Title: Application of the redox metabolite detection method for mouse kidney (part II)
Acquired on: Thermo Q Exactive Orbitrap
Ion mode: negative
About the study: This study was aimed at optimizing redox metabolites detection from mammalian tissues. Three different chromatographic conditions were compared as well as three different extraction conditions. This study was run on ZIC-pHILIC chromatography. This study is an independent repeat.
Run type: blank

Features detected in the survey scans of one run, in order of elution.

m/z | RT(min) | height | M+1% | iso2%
168.050 | 2.93 | 4.7e4 | - | -
105.056 | 2.93 | 3.8e4 | - | -
156.952 | 2.93 | 3.5e4 | - | -
257.239 | 2.93 | 3.3e4 | - | -
348.883 | 2.93 | 2.9e4 | - | -
431.030 | 2.95 | 3.0e4 | - | -
107.050 | 2.95 | 4.1e4 | - | -
143.035 | 2.95 | 4.1e4 | - | -
115.004 | 2.98 | 4.5e4 | - | -
93.019 | 2.98 | 3.6e4 | - | -
111.045 | 2.98 | 3.3e4 | - | -
268.924 | 3.00 | 4.7e4 | - | -
170.028 | 3.00 | 4.4e4 | - | -
238.870 | 3.00 | 4.4e4 | - | -
125.900 | 3.00 | 3.8e4 | - | -
490.411 | 3.00 | 3.4e4 | 37 | -
151.076 | 3.00 | 3.0e4 | - | -
184.961 | 3.00 | 2.9e4 | - | -
128.939 | 3.00 | 2.6e4 | - | -
134.973 | 3.00 | 2.5e4 | - | -
103.040 | 3.03 | 4.1e4 | - | -
234.158 | 3.03 | 3.7e4 | - | -
236.096 | 3.03 | 3.7e4 | - | -
312.011 | 3.03 | 3.6e4 | - | -
149.061 | 3.03 | 3.3e4 | - | -
526.818 | 3.03 | 2.9e4 | - | -
277.931 | 3.03 | 2.6e4 | - | -
145.014 | 3.05 | 3.8e4 | - | -
219.940 | 3.05 | 3.6e4 | - | -
290.029 | 3.05 | 3.1e4 | - | -
126.092 | 3.05 | 3.0e4 | - | -
235.134 | 3.05 | 2.5e4 | - | -
464.863 | 3.05 | 2.5e4 | - | -
194.869 | 3.08 | 4.8e4 | - | -
211.134 | 3.08 | 3.4e4 | - | -
182.931 | 3.08 | 3.3e4 | - | -
234.872 | 3.08 | 3.0e4 | - | -
159.973 | 3.08 | 2.9e4 | - | -
100.040 | 3.08 | 2.7e4 | - | -
466.853 | 3.08 | 2.5e4 | - | -
188.952 | 3.10 | 4.5e4 | - | -
249.171 | 3.10 | 3.2e4 | - | -
116.035 | 3.10 | 3.2e4 | - | -
139.938 | 3.10 | 2.9e4 | - | -
96.009 | 3.10 | 2.5e4 | - | -
193.123 | 3.10 | 2.4e4 | - | -
322.893 | 3.13 | 2.7e4 | - | -
165.997 | 3.13 | 2.5e4 | - | -
438.866 | 3.13 | 2.4e4 | - | -
169.087 | 3.15 | 5.7e4 | - | -
262.153 | 3.15 | 3.2e4 | - | -
138.988 | 3.15 | 2.8e4 | - | -
145.087 | 3.15 | 2.7e4 | - | -
311.296 | 3.18 | 3.5e4 | - | -
121.041 | 3.18 | 2.6e4 | - | -
125.900 | 3.20 | 4.7e4 | - | -
341.115 | 3.20 | 3.8e4 | - | -
159.894 | 3.20 | 2.9e4 | - | -
180.034 | 3.20 | 2.8e4 | - | -
226.181 | 3.20 | 2.5e4 | - | -
233.191 | 3.20 | 2.4e4 | - | -
109.041 | 3.23 | 5.5e4 | - | -
156.952 | 3.23 | 3.5e4 | - | -
72.993 | 3.23 | 3.2e4 | - | -
126.092 | 3.23 | 2.9e4 | - | -
153.092 | 3.23 | 2.8e4 | - | -
254.907 | 3.23 | 2.7e4 | - | -
161.046 | 3.23 | 2.4e4 | - | -
191.020 | 3.25 | 3.5e4 | - | -
442.834 | 3.25 | 3.2e4 | - | -
220.887 | 3.25 | 3.0e4 | - | -
123.009 | 3.25 | 2.9e4 | - | -
436.830 | 3.25 | 2.9e4 | - | -
298.047 | 3.25 | 2.5e4 | - | -
78.967 | 3.25 | 2.4e4 | - | -
133.066 | 3.25 | 2.4e4 | - | -
431.031 | 3.25 | 2.4e4 | - | -
128.997 | 3.28 | 4.0e4 | - | -
416.842 | 3.28 | 3.9e4 | - | -
328.925 | 3.28 | 3.3e4 | - | -
237.871 | 3.28 | 3.1e4 | - | -
170.119 | 3.28 | 3.0e4 | - | -
252.074 | 3.28 | 2.7e4 | - | -
201.113 | 3.30 | 3.8e4 | - | -
163.077 | 3.30 | 2.8e4 | - | -
251.096 | 3.30 | 2.5e4 | - | -
234.158 | 3.33 | 3.8e4 | - | -
524.829 | 3.33 | 2.9e4 | - | -
465.305 | 3.33 | 2.5e4 | - | -
259.932 | 3.33 | 2.5e4 | - | -
178.095 | 3.35 | 3.2e4 | - | -
223.076 | 3.35 | 2.7e4 | - | -
126.092 | 3.35 | 2.6e4 | - | -
127.897 | 3.35 | 2.5e4 | - | -
125.900 | 3.38 | 4.5e4 | - | -
157.051 | 3.38 | 4.2e4 | - | -
310.902 | 3.38 | 4.2e4 | - | -
199.134 | 3.38 | 3.5e4 | - | -
173.118 | 3.38 | 3.2e4 | - | -
464.862 | 3.38 | 3.0e4 | - | -
195.906 | 3.38 | 2.8e4 | - | -
159.973 | 3.38 | 2.6e4 | - | -
187.061 | 3.38 | 2.6e4 | - | -
438.866 | 3.38 | 2.5e4 | - | -
103.040 | 3.40 | 4.0e4 | - | -
348.883 | 3.40 | 4.0e4 | - | -
150.002 | 3.40 | 3.7e4 | - | -
239.129 | 3.40 | 3.3e4 | - | -
192.103 | 3.40 | 2.8e4 | - | -
226.181 | 3.40 | 2.7e4 | - | -
220.887 | 3.43 | 3.2e4 | - | -
235.134 | 3.43 | 2.9e4 | - | -
182.931 | 3.43 | 2.9e4 | - | -
123.056 | 3.43 | 2.4e4 | - | -
125.900 | 3.45 | 4.6e4 | - | -
180.034 | 3.45 | 3.9e4 | - | -
170.028 | 3.45 | 3.8e4 | - | -
137.967 | 3.45 | 3.4e4 | - | -
201.113 | 3.45 | 3.3e4 | - | -
262.153 | 3.45 | 2.9e4 | - | -
159.066 | 3.48 | 5.1e4 | - | -
205.832 | 3.48 | 2.5e4 | - | -
260.918 | 3.48 | 2.5e4 | - | -
127.040 | 3.50 | 4.4e4 | - | -
116.080 | 3.50 | 3.9e4 | - | -
199.134 | 3.50 | 3.2e4 | - | -
298.157 | 3.53 | 3.6e4 | - | -
159.103 | 3.53 | 3.1e4 | - | -
180.989 | 3.53 | 2.7e4 | - | -
313.909 | 3.53 | 2.7e4 | - | -
214.833 | 3.53 | 2.5e4 | - | -
138.988 | 3.53 | 2.5e4 | - | -
169.123 | 3.55 | 4.3e4 | - | -
221.082 | 3.55 | 3.7e4 | - | -
196.011 | 3.55 | 3.5e4 | - | -
265.164 | 3.55 | 3.4e4 | - | -
93.019 | 3.55 | 3.0e4 | - | -
125.061 | 3.55 | 2.8e4 | - | -
247.170 | 3.55 | 2.8e4 | - | -
227.129 | 3.55 | 2.7e4 | - | -
168.999 | 3.58 | 5.1e4 | - | -
111.045 | 3.58 | 3.6e4 | - | -
207.012 | 3.58 | 3.6e4 | - | -
116.035 | 3.58 | 3.5e4 | - | -
448.841 | 3.58 | 2.7e4 | - | -
160.970 | 3.58 | 2.6e4 | - | -
236.870 | 3.58 | 2.4e4 | - | -
431.031 | 3.60 | 3.3e4 | - | -
154.015 | 3.60 | 3.3e4 | - | -
260.129 | 3.60 | 2.7e4 | - | -
192.103 | 3.60 | 2.6e4 | - | -
196.867 | 3.63 | 3.7e4 | - | -
234.872 | 3.63 | 3.3e4 | - | -
490.411 | 3.63 | 3.2e4 | - | -
312.011 | 3.63 | 2.5e4 | - | -
221.182 | 3.65 | 3.7e4 | - | -
153.092 | 3.65 | 3.5e4 | - | -
250.948 | 3.65 | 3.2e4 | - | -
253.144 | 3.65 | 2.6e4 | - | -
143.035 | 3.68 | 3.4e4 | - | -
207.945 | 3.68 | 3.0e4 | - | -
139.938 | 3.68 | 2.8e4 | - | -
126.092 | 3.70 | 2.7e4 | - | -
196.011 | 3.73 | 3.9e4 | - | -
182.931 | 3.73 | 3.5e4 | - | -
173.118 | 3.73 | 3.3e4 | - | -
260.880 | 3.73 | 2.7e4 | - | -
321.211 | 3.73 | 2.6e4 | - | -
225.150 | 3.73 | 2.6e4 | - | -
112.004 | 3.73 | 2.5e4 | - | -
268.236 | 3.73 | 2.5e4 | - | -
125.900 | 3.75 | 5.7e4 | - | -
173.082 | 3.75 | 4.2e4 | - | -
110.025 | 3.75 | 3.7e4 | - | -
272.883 | 3.75 | 3.6e4 | - | -
236.096 | 3.75 | 3.2e4 | - | -
239.129 | 3.75 | 3.1e4 | - | -
219.940 | 3.75 | 2.7e4 | - | -
93.018 | 3.75 | 2.5e4 | - | -
236.174 | 3.75 | 2.5e4 | - | -
197.958 | 3.78 | 3.9e4 | - | -
78.967 | 3.78 | 2.9e4 | - | -
136.040 | 3.78 | 2.9e4 | - | -
223.134 | 3.80 | 5.1e4 | - | -
141.056 | 3.80 | 4.0e4 | - | -
187.061 | 3.80 | 3.7e4 | - | -
262.907 | 3.80 | 3.2e4 | - | -
269.212 | 3.80 | 2.7e4 | - | -
236.125 | 3.80 | 2.7e4 | - | -
199.134 | 3.80 | 2.6e4 | - | -
187.098 | 3.83 | 5.0e4 | - | -
167.058 | 3.83 | 4.5e4 | - | -
149.061 | 3.83 | 3.2e4 | - | -
126.092 | 3.83 | 3.2e4 | - | -
312.011 | 3.85 | 2.4e4 | - | -
199.098 | 3.85 | 3.7e4 | - | -
328.879 | 3.85 | 3.3e4 | - | -
151.076 | 3.85 | 3.1e4 | - | -
192.103 | 3.85 | 2.9e4 | - | -
139.040 | 3.85 | 2.7e4 | - | -
